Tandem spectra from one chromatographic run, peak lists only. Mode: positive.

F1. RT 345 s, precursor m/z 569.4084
peak_list = [(109.0999,27),(121.1024,16),(133.0994,16),(135.1157,18),(137.0969,14),(143.0816,22),(145.1014,19),(158.1067,17),(159.1165,47),(160.1210,15),(161.1297,20),(173.1324,16),(183.1176,20),(197.1326,15),(201.1683,15),(207.1445,14),(221.1509,15),(225.1624,19),(239.1417,17),(239.1721,16),(249.1884,17),(259.2030,17),(261.1808,20),(273.1888,19),(275.2021,100),(276.2024,40),(277.2181,37),(291.1949,21),(293.2110,20),(329.2519,17),(497.3625,14),(514.2311,14),(533.4089,19),(551.4095,46),(552.4172,19),(567.3997,41)]

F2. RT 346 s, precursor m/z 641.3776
peak_list = [(133.0630,1),(206.1280,8),(207.0996,15),(208.1033,2),(223.1301,1),(235.1311,1),(247.1307,6),(248.1319,1),(275.1621,1),(287.1615,8),(288.1643,1),(315.1931,13),(316.1983,3),(331.1871,2),(333.2050,100),(334.2072,23),(335.2088,1),(376.2468,2)]

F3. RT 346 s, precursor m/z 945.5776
peak_list = [(195.0655,10),(211.0649,35),(217.0836,15),(223.0648,11),(229.0763,18),(241.0729,28),(247.0833,15),(251.0912,27),(269.1059,18),(270.1174,13),(285.0993,12),(291.1265,33),(292.1275,13),(307.1549,13),(325.1311,14),(325.1693,12),(331.1578,100),(332.1625,18),(347.1489,15),(349.1705,82),(350.1700,21),(351.1693,14),(355.1884,17),(367.1808,23),(368.1787,12),(383.1772,15),(434.2010,10),(463.2079,14),(503.2662,17),(519.3013,12),(583.3326,10),(617.3660,13),(635.3793,21),(636.3849,19),(641.3718,15),(665.3852,12)]

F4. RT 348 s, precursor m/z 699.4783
peak_list = [(153.0673,3),(250.1790,3),(255.0682,3),(257.1162,3),(266.2144,3),(267.0724,3),(279.1165,3),(334.2003,9),(339.1702,3),(341.2097,4),(346.2341,49),(347.2396,8),(357.2085,10),(357.6813,3),(358.2042,5),(367.2185,3),(374.2276,4),(376.2446,100),(377.2491,19),(378.2513,3),(379.1926,3),(381.2272,4),(382.2440,3),(390.2078,3),(390.2635,6),(391.2712,3),(392.2399,40),(392.3036,3),(393.2429,7),(394.2559,4),(394.3074,3),(418.2572,20),(419.2571,4),(474.2354,3),(507.2552,3),(699.4757,4)]

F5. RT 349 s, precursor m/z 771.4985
peak_list = [(179.0708,2),(181.1569,2),(186.9052,2),(207.1390,2),(242.0440,2),(309.1102,2),(309.1361,2),(309.2012,2),(310.7887,2),(324.1325,2),(351.1541,2),(357.2034,2),(357.2862,2),(358.8944,3),(361.2852,2),(375.7037,2),(376.2461,100),(377.2481,25),(377.3010,3),(378.1873,3),(378.2607,7),(379.1916,4),(409.2434,2),(418.2569,81),(418.3414,3),(419.2589,13),(419.3108,4),(420.2618,6),(421.2872,2),(439.2222,3),(446.2621,2),(454.3331,3),(463.2203,2),(535.9767,2),(588.3006,2),(767.5642,2)]

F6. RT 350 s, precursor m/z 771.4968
peak_list = [(144.0989,5),(191.0034,4),(234.1939,4),(249.0988,5),(263.1220,4),(267.1959,7),(314.2413,4),(324.1754,4),(327.1529,5),(331.1865,4),(354.2527,4),(367.1993,5),(376.2462,100),(376.3134,5),(377.2473,24),(378.2534,11),(383.2336,5),(390.2627,5),(391.2660,5),(392.2451,8),(395.2390,5),(398.1899,5),(411.2306,5),(413.4090,5),(414.1985,5),(417.2705,5),(418.2571,99),(418.3106,6),(419.1306,4),(419.2582,23),(420.2577,11),(434.2464,7),(491.2413,4),(574.3505,5),(594.3066,4),(656.6329,4)]

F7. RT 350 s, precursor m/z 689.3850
peak_list = [(171.1175,3),(177.0284,3),(179.1080,3),(216.1208,5),(263.0704,3),(269.1148,6),(299.1644,3),(311.1590,4),(312.1653,5),(315.1938,3),(316.1979,4),(325.6786,3),(333.1434,10),(333.2001,13),(337.1706,3),(339.1880,5),(351.1465,5),(354.2374,5),(355.1832,5),(357.2050,8),(358.2022,6),(358.2391,5),(361.1742,6),(362.1859,4),(363.2158,6),(376.2454,100),(377.2475,39),(378.2559,11),(379.1910,17),(380.1953,3),(381.2245,26),(382.2263,11),(395.2421,5),(397.2825,3),(418.2525,4),(583.2761,4)]

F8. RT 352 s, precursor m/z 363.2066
peak_list = [(63.0824,66),(121.0636,71),(128.0535,75),(148.9755,75),(156.9080,63),(175.1113,76),(187.0877,69),(201.0600,76),(202.0066,63),(203.0830,64),(203.1028,75),(203.1766,73),(205.0818,66),(213.0648,81),(215.0624,93),(215.1821,63),(241.1254,81),(261.1116,71),(286.0794,69),(289.1104,100),(293.1960,78),(298.2169,76),(305.1360,61),(315.1196,46),(315.8020,63),(319.7189,85),(320.0963,92),(339.2292,66),(342.6654,73),(345.2825,90),(346.1892,59),(347.1528,64),(359.2417,61),(361.1832,66),(361.2762,64)]

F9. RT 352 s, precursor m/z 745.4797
peak_list = [(153.0496,8),(211.1140,5),(212.1999,4),(234.1775,4),(235.0509,5),(262.1790,7),(263.0981,4),(303.1175,6),(313.1795,4),(321.1084,4),(324.2550,5),(337.1794,6),(346.2350,18),(347.2380,6),(351.2175,19),(354.2572,6),(357.2075,4),(364.2386,4),(364.2634,4),(374.2241,5),(376.2470,53),(376.3018,5),(377.2502,21),(381.2022,4),(390.1885,4),(390.2313,4),(392.2404,100),(392.8350,4),(393.2441,32),(393.2906,5),(393.3322,4),(394.2501,8),(395.2455,13),(396.2626,5),(418.2560,5),(702.4364,5)]

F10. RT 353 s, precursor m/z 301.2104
peak_list = [(105.0682,18),(117.0698,26),(119.0872,15),(121.1017,28),(131.0851,42),(133.1019,18),(135.1142,28),(143.0828,23),(145.1030,38),(146.1035,15),(147.1168,17),(155.0852,16),(157.1023,38),(159.1180,32),(161.1326,24),(169.1071,15),(171.1178,18),(173.1314,52),(175.1088,18),(185.1334,28),(187.1470,20),(193.1195,21),(199.1499,25),(201.1336,28),(205.1167,28),(207.1361,18),(209.1313,17),(223.1511,18),(232.1429,17),(239.1772,18),(241.1635,19),(241.1969,19),(255.1806,19),(263.1768,25),(283.2049,43),(299.2006,100)]

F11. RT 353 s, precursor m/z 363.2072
peak_list = [(98.1056,87),(114.9732,58),(115.0372,55),(118.0713,51),(121.0987,55),(126.0524,56),(140.9816,68),(143.0856,55),(145.1021,69),(147.1181,80),(148.1120,61),(157.0079,63),(165.0260,59),(166.9775,59),(167.0701,54),(169.0957,100),(174.1251,52),(187.0334,73),(205.1019,56),(209.1206,55),(229.0795,83),(234.0665,69),(236.0622,56),(251.0886,52),(275.1872,56),(299.2043,55),(312.1274,54),(316.2339,75),(317.2044,51),(325.2233,68),(329.1402,51),(329.2702,54),(345.1644,79),(345.1968,58),(352.2035,51),(361.1836,65)]

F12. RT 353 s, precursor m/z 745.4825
peak_list = [(54.9027,5),(113.0647,5),(129.0759,5),(217.0842,4),(217.1223,4),(262.1785,12),(263.1785,4),(291.1312,4),(314.2408,5),(321.1692,4),(324.2513,4),(333.2041,7),(339.2001,6),(346.2362,11),(346.3561,4),(347.2419,12),(351.2179,8),(353.2427,4),(359.1665,4),(363.0546,4),(364.2470,6),(371.4535,4),(375.2338,6),(376.1288,4),(376.2455,59),(377.2468,13),(390.2281,4),(392.2404,100),(393.2419,14),(394.2523,7),(395.2373,4),(410.2472,4),(436.3079,4),(527.2173,4),(684.3860,4),(743.8474,4)]

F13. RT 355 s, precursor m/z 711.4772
peak_list = [(126.9769,6),(129.9774,7),(170.1610,6),(175.0402,6),(179.1030,5),(195.1049,6),(205.0885,6),(229.0660,5),(237.0110,6),(279.1235,6),(295.1453,8),(315.2003,6),(318.2332,5),(321.1263,6),(343.2176,8),(346.2460,7),(347.1529,6),(354.2271,6),(357.2302,5),(358.2351,45),(358.2839,11),(359.2367,20),(360.2410,6),(374.2281,7),(376.2463,100),(376.3073,10),(377.2505,16),(378.2548,6),(379.2053,9),(379.2654,6),(381.2257,6),(392.2475,13),(418.2552,5),(456.7083,7),(522.2657,8),(708.4450,7)]

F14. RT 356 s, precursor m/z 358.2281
peak_list = [(96.0758,12),(105.0697,12),(135.0800,11),(135.1170,27),(156.1453,12),(175.1167,16),(181.1578,15),(189.0885,16),(209.8466,13),(212.2022,27),(215.1473,12),(219.1537,12),(229.1212,22),(230.1276,85),(231.1095,12),(231.1350,33),(245.1155,17),(247.1300,16),(257.0261,10),(259.1326,32),(270.1262,16),(270.1583,11),(271.1308,100),(272.1350,43),(283.1785,11),(311.1624,47),(312.1658,11),(328.8407,12),(337.2456,14),(339.1864,32),(340.1993,16),(340.2334,14),(341.2212,16),(355.1778,18),(355.2667,25),(356.2769,44)]

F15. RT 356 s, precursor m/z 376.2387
peak_list = [(145.0662,70),(151.1431,62),(156.1388,73),(163.1064,68),(174.9982,73),(175.0878,95),(193.1776,85),(198.1443,62),(199.0250,70),(205.0792,62),(214.2112,75),(217.1198,60),(234.1827,82),(243.0829,63),(247.0806,72),(274.2274,60),(275.0520,58),(298.1794,100),(299.1529,72),(299.2010,73),(301.1148,60),(306.2237,67),(310.0459,95),(317.2223,72),(321.1551,70),(327.6652,82),(329.1363,57),(331.1945,58),(333.1800,73),(333.2224,83),(334.2585,75),(361.1308,62),(361.1727,68),(361.2405,63),(374.2151,88)]

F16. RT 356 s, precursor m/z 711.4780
peak_list = [(107.0827,6),(157.1102,9),(177.0712,8),(187.0770,6),(189.0969,6),(193.0863,6),(207.1022,7),(241.1380,8),(247.1338,7),(255.0878,6),(270.0608,6),(271.1248,6),(319.2248,6),(333.1716,6),(357.1289,7),(357.2018,9),(358.2353,61),(359.2420,18),(362.1854,8),(372.2711,6),(373.2818,7),(376.1136,7),(376.2487,100),(377.2476,17),(378.2554,8),(379.1847,10),(381.1405,6),(381.2219,10),(392.2365,22),(393.2497,7),(418.2509,10),(426.2106,6),(434.2360,6),(617.1934,6),(633.5535,6),(652.4387,6)]

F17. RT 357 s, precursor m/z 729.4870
peak_list = [(141.0313,7),(153.0506,10),(171.1049,6),(173.0239,6),(174.1147,6),(199.0278,7),(210.1235,7),(234.1843,7),(264.1859,6),(266.2247,9),(272.9796,6),(346.2348,9),(347.2385,6),(351.2225,7),(352.2225,8),(357.1402,6),(358.2339,20),(358.2764,6),(359.2354,8),(360.2285,6),(361.2632,6),(364.2337,7),(376.2445,92),(376.8744,6),(377.2523,17),(384.2476,7),(391.0701,6),(392.2407,100),(393.2450,30),(394.2537,13),(395.1804,6),(395.2408,11),(407.0407,6),(418.2574,20),(421.2177,6),(460.2673,7)]

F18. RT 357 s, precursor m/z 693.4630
peak_list = [(104.0663,5),(142.1278,6),(153.0529,7),(156.1006,7),(164.1087,5),(176.0847,6),(177.1295,5),(201.0490,10),(201.2184,5),(212.2004,15),(230.1278,10),(266.1143,6),(271.1341,9),(277.1090,5),(293.1077,5),(319.1288,6),(333.2065,9),(336.2448,5),(339.2030,14),(340.1970,8),(343.1744,7),(355.2003,6),(357.2050,32),(357.2681,6),(358.2344,100),(359.2392,37),(360.2479,10),(363.2224,8),(376.2511,19),(377.2570,6),(379.1913,10),(381.2254,23),(386.1069,6),(416.6701,6),(594.0752,5),(693.4688,6)]

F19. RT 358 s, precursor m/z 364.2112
peak_list = [(105.0676,16),(151.0257,16),(165.0618,19),(180.0926,23),(183.0265,18),(195.0983,17),(199.1148,19),(203.1427,16),(209.0112,18),(223.0572,18),(231.1826,16),(233.0536,16),(279.2068,24),(284.1740,23),(289.1614,20),(303.1974,16),(314.8904,22),(317.2044,16),(321.1657,16),(339.1488,17),(345.1755,17),(349.2514,17),(362.2386,26),(362.2776,16),(364.2165,100)]

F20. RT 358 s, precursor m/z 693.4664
peak_list = [(108.0963,6),(133.0703,5),(147.0433,5),(151.0036,6),(169.0465,5),(177.0526,5),(180.0918,5),(190.1082,5),(220.1063,5),(229.1214,7),(230.1268,14),(235.0938,5),(251.1012,6),(271.1310,9),(272.1350,5),(294.1326,5),(301.1389,5),(329.1655,6),(339.1933,17),(339.2367,5),(343.2180,5),(346.2323,7),(355.1868,5),(357.2051,100),(358.2333,62),(359.2382,13),(360.2416,7),(376.2444,11),(377.2543,5),(379.1956,8),(380.7402,5),(381.2234,15),(385.2312,5),(429.0050,5),(503.0154,5),(648.2661,5)]

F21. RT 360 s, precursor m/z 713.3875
peak_list = [(201.0571,7),(212.0838,8),(212.1998,7),(216.1319,7),(234.1819,8),(281.0819,9),(294.1201,8),(297.1316,7),(300.1998,8),(303.8629,7),(346.2335,8),(357.1246,7),(357.2019,21),(358.2113,7),(358.2388,9),(361.1770,14),(371.2114,7),(374.2354,9),(375.2565,7),(376.2447,100),(377.1222,7),(377.2481,9),(379.1890,20),(381.2229,27),(392.2424,9),(404.2740,8),(407.1795,10),(408.1792,8),(418.2561,14),(434.2809,7),(462.3227,8),(524.2868,8),(560.3516,10),(668.4265,7),(671.2958,7),(711.4791,11)]

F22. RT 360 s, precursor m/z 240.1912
peak_list = [(109.0669,66),(115.9655,50),(121.0242,54),(121.1031,47),(122.1017,56),(123.1161,56),(125.0977,52),(135.1191,58),(137.0965,50),(139.1114,49),(148.8128,71),(150.9791,48),(153.0207,60),(156.0043,49),(161.0310,48),(162.1189,49),(163.1488,71),(164.1501,52),(168.0593,51),(178.0870,58),(180.0845,47),(181.1573,95),(183.0803,99),(183.1180,55),(184.1323,90),(187.1544,54),(192.0146,49),(193.8586,60),(194.1247,47),(196.0945,100),(200.0622,79),(205.0974,49),(210.0512,50),(219.0680,50),(223.1790,53),(229.0328,54)]

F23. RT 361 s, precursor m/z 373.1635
peak_list = [(107.0908,27),(117.0720,34),(121.0987,29),(139.0386,27),(142.0850,27),(163.1466,65),(164.1603,25),(170.1324,29),(171.1145,30),(173.1337,29),(174.1145,27),(181.1536,40),(191.1028,26),(196.0958,36),(204.1850,29),(212.2033,27),(216.1350,51),(240.1159,26),(240.1938,100),(241.0482,25),(241.2026,25),(253.0762,27),(257.1389,29),(262.0452,27),(271.0786,25),(287.2252,25),(303.1266,28),(304.2344,27),(307.1575,29),(313.1549,25),(329.1653,33),(349.1694,36),(349.6679,29),(355.1619,58),(371.2231,37),(373.1677,52)]

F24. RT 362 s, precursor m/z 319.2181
peak_list = [(105.0717,37),(107.0883,43),(117.0695,32),(119.0862,37),(129.0706,57),(131.0871,71),(133.0654,31),(141.0685,48),(143.0854,30),(147.1191,33),(149.0961,71),(155.0833,45),(157.1026,39),(159.1164,28),(161.0960,31),(161.1333,34),(169.1024,49),(171.0892,31),(173.0963,46),(177.0949,44),(183.1126,30),(185.0975,48),(185.1334,65),(187.1106,31),(187.1439,28),(189.1263,62),(199.1465,28),(211.1517,36),(221.1617,31),(225.1278,38),(229.1204,35),(238.1829,30),(289.2086,30),(299.1995,81),(301.2145,69),(317.2112,100)]

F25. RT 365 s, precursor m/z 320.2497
peak_list = [(106.0736,28),(133.1045,32),(134.1029,37),(142.0753,28),(145.1018,32),(147.0813,29),(148.1190,50),(153.0697,32),(158.1054,34),(160.0801,28),(169.1046,28),(173.0968,39),(178.0999,29),(180.1083,33),(187.1201,36),(187.1474,40),(189.1567,39),(190.1313,48),(192.1136,30),(197.1356,55),(198.1354,30),(200.1516,31),(201.1671,31),(222.1570,31),(230.0427,28),(239.1789,30),(242.7598,28),(264.1825,30),(272.1247,28),(282.1966,31),(290.2206,30),(300.2021,100),(301.2061,68),(302.2126,33),(317.2216,39),(318.2096,79)]

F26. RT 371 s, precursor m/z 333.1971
peak_list = [(134.0913,5),(135.0738,10),(143.9627,6),(153.0493,20),(164.0834,5),(165.0519,100),(166.0513,10),(166.0909,6),(173.0927,7),(203.1768,5),(204.1069,8),(205.0851,13),(205.1194,12),(206.1266,16),(207.0971,51),(207.1302,9),(208.1035,8),(215.1414,8),(230.1180,6),(231.0458,6),(242.1397,6),(245.1187,8),(245.1574,6),(246.1584,27),(247.1306,51),(247.1593,10),(257.1160,8),(281.1283,6),(287.1628,26),(288.1602,7),(301.2339,5),(313.1736,6),(315.1949,6),(316.1923,7),(317.2100,8),(331.1894,6)]

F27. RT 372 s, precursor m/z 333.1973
peak_list = [(133.0596,7),(133.0989,5),(135.0772,28),(139.0360,5),(153.0589,9),(165.0521,100),(166.0600,21),(173.1333,8),(187.1474,10),(205.0835,8),(205.1179,9),(206.1288,85),(207.0983,43),(207.1286,17),(208.1025,8),(221.1198,7),(223.1332,7),(233.7310,6),(235.1376,9),(236.1370,6),(241.1620,7),(246.1594,11),(247.1289,47),(247.1651,6),(248.1384,5),(275.1601,12),(287.1615,21),(292.2230,5),(293.2283,7),(299.1960,6),(301.2417,6),(315.1906,14),(315.2270,7),(317.2103,7),(331.1588,9),(331.1849,10)]

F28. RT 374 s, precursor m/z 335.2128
peak_list = [(133.0677,4),(135.0785,30),(136.0824,3),(138.0916,6),(140.1051,4),(150.0534,3),(153.0886,4),(158.1164,4),(161.1304,3),(165.0266,4),(165.0509,8),(166.0590,3),(179.1423,3),(187.1112,3),(205.0837,5),(206.1286,100),(206.8812,3),(207.1011,22),(207.1310,14),(208.1120,3),(215.0884,3),(223.1285,8),(234.1584,3),(235.1256,4),(238.1153,5),(246.1597,9),(247.1295,14),(247.1634,4),(259.1958,3),(275.0975,3),(287.1616,4),(292.2269,3),(317.2093,6),(320.0674,3),(320.2222,4),(333.2006,12)]

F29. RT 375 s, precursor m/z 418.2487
peak_list = [(121.1051,59),(131.0835,66),(140.1107,57),(163.1442,66),(169.0954,63),(182.9320,60),(190.0996,63),(191.1053,61),(191.1851,66),(211.0676,67),(212.9890,60),(225.1626,69),(227.1059,60),(231.0884,56),(235.0964,67),(243.0824,60),(247.0613,77),(261.1575,79),(269.0994,57),(276.1021,63),(301.1764,56),(310.0417,56),(332.1979,61),(333.7415,71),(335.2193,77),(350.2223,64),(352.9467,71),(357.1271,63),(358.2336,100),(359.2339,94),(371.2956,63),(376.2608,56),(382.2557,63),(384.2663,64),(398.1583,67),(407.1523,61)]

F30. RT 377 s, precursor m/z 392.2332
peak_list = [(106.0754,37),(124.1131,36),(129.0709,49),(139.1133,41),(149.0260,40),(158.1141,41),(161.1391,36),(165.0331,41),(180.8781,39),(181.0574,41),(213.0409,42),(221.0823,69),(233.1195,39),(251.0961,38),(253.1102,56),(255.1535,40),(265.0590,45),(269.1059,75),(277.1741,37),(279.2302,43),(287.2310,45),(293.0792,40),(320.1843,53),(332.3206,46),(336.2580,48),(346.2359,62),(347.1702,43),(347.2333,69),(350.1433,45),(351.2153,100),(352.1424,37),(368.0726,47),(372.1736,40),(385.9802,41),(390.2228,70),(390.2617,75)]

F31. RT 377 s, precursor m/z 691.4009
peak_list = [(122.0551,9),(135.0840,10),(149.0917,9),(151.0369,21),(156.1406,9),(163.1515,9),(173.0182,39),(191.0691,13),(217.0834,14),(227.1067,15),(269.1138,9),(286.1492,9),(295.1135,10),(330.2086,10),(331.1786,13),(335.2150,16),(336.1120,10),(336.2456,10),(339.1968,11),(348.2911,9),(352.1350,11),(355.1475,12),(357.2027,100),(358.2077,26),(359.2174,21),(373.1726,15),(376.2451,23),(378.2567,11),(379.1875,55),(380.1816,24),(380.2757,10),(381.2245,52),(381.2856,10),(400.1576,10),(421.2294,10),(667.4115,9)]

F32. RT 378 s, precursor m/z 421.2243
peak_list = [(107.9624,2),(117.0649,2),(131.0864,2),(133.1109,2),(136.0733,2),(145.0245,2),(146.9788,3),(149.8530,2),(156.1055,2),(167.1051,2),(173.0176,2),(181.0223,2),(203.0451,3),(204.0503,2),(215.0467,2),(219.1730,2),(236.1923,2),(292.1016,2),(307.0757,2),(321.1386,4),(337.1375,2),(337.1704,2),(343.2226,2),(346.2234,3),(349.1564,2),(351.1784,3),(355.1611,2),(364.1684,2),(370.7076,2),(388.3997,2),(397.2031,3),(418.2529,35),(418.3349,2),(419.2566,14),(419.6998,2),(421.2305,100)]

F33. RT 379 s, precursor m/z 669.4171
peak_list = [(135.0791,7),(151.0355,27),(180.0435,8),(189.1423,8),(212.2001,12),(219.1414,7),(227.1079,8),(229.0849,12),(231.0915,7),(247.1296,17),(256.1025,7),(273.1439,11),(285.1093,8),(309.0950,7),(317.2052,21),(318.2051,8),(325.1102,7),(331.0802,8),(331.1978,9),(333.2007,10),(334.2021,13),(335.2188,59),(336.2191,15),(336.2407,7),(339.1905,17),(340.1928,10),(357.2012,100),(358.2069,57),(358.2315,78),(359.2220,30),(360.2039,10),(360.8904,8),(368.2209,7),(371.1790,7),(391.1582,9),(417.4439,7)]

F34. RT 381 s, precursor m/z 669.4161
peak_list = [(169.0228,11),(192.1107,14),(193.0872,9),(229.0790,11),(230.0909,12),(231.0991,17),(232.1363,14),(233.1154,10),(245.1315,11),(247.0704,9),(247.1314,25),(257.1134,17),(258.1287,9),(269.1097,22),(271.1306,14),(273.1556,14),(280.1731,10),(317.2106,18),(331.1320,9),(333.2013,14),(335.2144,86),(336.2183,31),(337.1642,12),(339.1900,27),(341.2101,21),(357.2021,100),(358.2299,68),(359.2183,78),(360.2222,11),(371.1584,11),(372.2278,17),(376.2452,24),(378.2500,15),(381.2186,11),(430.1631,10),(669.4062,15)]

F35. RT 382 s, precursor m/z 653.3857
peak_list = [(115.0543,6),(171.0410,9),(172.1235,6),(191.0785,6),(193.0811,13),(207.0963,8),(217.0820,9),(229.0806,12),(241.0839,8),(256.3085,6),(257.1152,6),(259.1280,8),(271.1312,8),(273.1486,10),(285.1915,6),(295.2284,6),(317.2082,11),(318.2225,10),(319.1881,44),(320.1919,15),(323.1611,8),(336.2263,7),(337.1795,6),(339.1524,9),(339.1905,12),(341.1710,100),(342.1736,8),(355.1741,6),(357.2023,61),(358.1111,7),(358.2026,7),(358.2386,17),(359.2224,65),(360.2267,20),(361.2322,9),(375.1759,6)]

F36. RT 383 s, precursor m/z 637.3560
peak_list = [(85.9367,3),(103.9844,4),(129.0962,3),(135.9765,3),(169.1060,3),(171.0390,9),(172.0442,5),(186.0617,12),(199.1428,3),(201.0291,3),(201.0883,3),(210.1051,3),(215.0625,5),(221.1471,3),(227.0672,5),(241.0815,4),(242.0876,3),(248.1233,3),(268.1001,3),(319.1852,13),(320.1898,5),(321.1966,5),(322.2036,4),(323.1624,4),(335.1506,5),(337.2453,3),(339.1545,3),(339.1892,4),(340.2969,3),(341.1701,100),(342.1743,26),(343.2218,9),(344.2221,4),(359.1853,3),(376.2465,3),(382.1900,5)]

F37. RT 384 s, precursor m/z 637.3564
peak_list = [(186.0600,1),(191.1069,1),(319.1880,12),(320.1919,4),(321.1657,2),(321.1948,1),(325.2148,1),(335.1589,1),(335.2195,4),(336.2278,2),(341.1718,100),(342.1729,17),(343.1775,2),(343.2269,5),(344.2266,2),(346.2365,2),(353.1650,1),(354.1607,1),(632.3632,1),(633.3528,1),(634.3956,1),(635.3495,2)]

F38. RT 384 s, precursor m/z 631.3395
peak_list = [(107.0089,4),(165.0207,3),(169.0541,4),(181.0517,3),(189.0891,6),(195.0704,3),(199.0622,3),(207.0998,29),(211.0663,3),(213.0829,4),(219.0995,14),(221.0501,5),(239.0867,3),(247.1284,8),(253.0748,4),(257.0685,3),(281.0721,4),(289.1840,4),(317.1423,9),(317.2068,5),(319.1890,100),(320.1914,35),(321.1900,5),(329.2049,3),(333.2015,8),(335.1581,27),(335.2193,47),(336.1615,11),(336.2210,8),(337.2306,4),(353.1633,15),(354.1650,8),(369.1425,5),(376.2380,3),(418.2544,3),(629.3264,3)]

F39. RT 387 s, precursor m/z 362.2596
peak_list = [(64.9504,24),(91.0609,23),(101.8870,21),(135.0798,19),(136.0880,24),(151.0648,21),(154.0640,22),(194.8464,19),(198.0881,18),(207.9536,29),(212.2290,24),(213.1637,21),(226.9498,18),(230.1267,61),(231.1304,30),(232.1372,21),(234.1815,28),(243.1479,22),(265.0729,21),(265.1911,18),(270.1325,21),(271.1281,27),(272.1296,73),(273.1355,27),(278.2108,36),(285.2184,19),(290.2065,18),(290.9715,19),(293.2643,18),(300.2329,36),(320.2496,19),(321.1620,23),(336.2191,19),(343.2553,19),(360.2507,100),(360.3708,20)]

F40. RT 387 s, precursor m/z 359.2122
peak_list = [(118.0388,15),(129.1143,17),(135.0776,25),(156.1362,16),(173.0971,20),(176.1084,16),(182.0531,17),(182.1541,17),(189.0284,15),(189.0852,36),(191.0683,25),(192.0726,20),(193.0807,13),(199.1456,14),(204.0884,12),(206.1951,17),(207.1679,12),(212.2029,25),(216.1116,15),(218.1294,15),(227.1422,19),(230.1268,67),(231.0978,13),(231.1322,24),(247.1117,14),(247.1931,18),(263.1936,15),(267.1314,17),(271.1316,100),(272.1382,33),(288.1503,15),(293.1348,16),(304.1929,15),(323.0588,19),(344.0412,14),(359.2166,45)]

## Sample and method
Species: Cyanobacteria
MS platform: maXis
Preparation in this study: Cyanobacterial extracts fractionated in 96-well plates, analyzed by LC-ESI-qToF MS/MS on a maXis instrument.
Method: LC-ESI-qToF MS/MS, maXis
Data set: Cyanobacteria
